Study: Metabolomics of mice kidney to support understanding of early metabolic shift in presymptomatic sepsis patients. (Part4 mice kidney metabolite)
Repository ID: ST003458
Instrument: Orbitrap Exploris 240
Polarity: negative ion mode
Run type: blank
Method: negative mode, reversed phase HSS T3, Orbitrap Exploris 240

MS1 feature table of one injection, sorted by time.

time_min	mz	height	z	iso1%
7.87	173.876	2.7e4	-	-
7.87	324.908	2.7e4	-	-
7.88	484.834	4.6e4	-	-
7.88	380.922	3.3e4	-	-
7.88	103.040	2.4e4	-	-
7.89	315.181	1.0e5	-	-
7.89	458.862	4.3e4	-	-
7.89	199.900	3.8e4	-	-
7.89	308.863	3.6e4	-	-
7.89	297.925	3.3e4	-	-
7.89	436.132	3.1e4	-	-
7.89	178.904	3.0e4	-	-
7.89	165.844	3.0e4	-	-
7.89	171.886	2.9e4	-	-
7.89	374.132	2.8e4	-	-
7.89	204.018	2.6e4	-	-
7.90	163.978	1.4e5	-	-
7.90	106.944	1.4e5	-	-
7.90	498.784	1.3e5	-	-
7.90	102.932	1.3e5	-	-
7.90	207.968	1.3e5	-	-
7.90	150.877	1.3e5	-	-
7.90	103.920	1.2e5	-	-
7.90	176.949	1.1e5	-	-
7.90	89.941	8.9e4	-	-
7.90	228.908	8.4e4	-	-
7.90	174.926	8.3e4	-	-
7.90	147.947	8.3e4	-	-
7.90	474.192	7.7e4	-	-
7.90	93.909	7.2e4	-	-
7.90	678.794	7.0e4	-	-
7.90	446.161	6.6e4	-	-
7.90	209.923	6.2e4	-	-
7.90	165.933	6.0e4	-	-
7.90	87.925	5.6e4	-	-
7.90	162.933	5.6e4	-	-
7.90	197.902	5.2e4	-	-
7.90	205.883	4.4e4	-	-
7.90	186.934	4.2e4	-	-
7.90	556.816	4.2e4	-	-
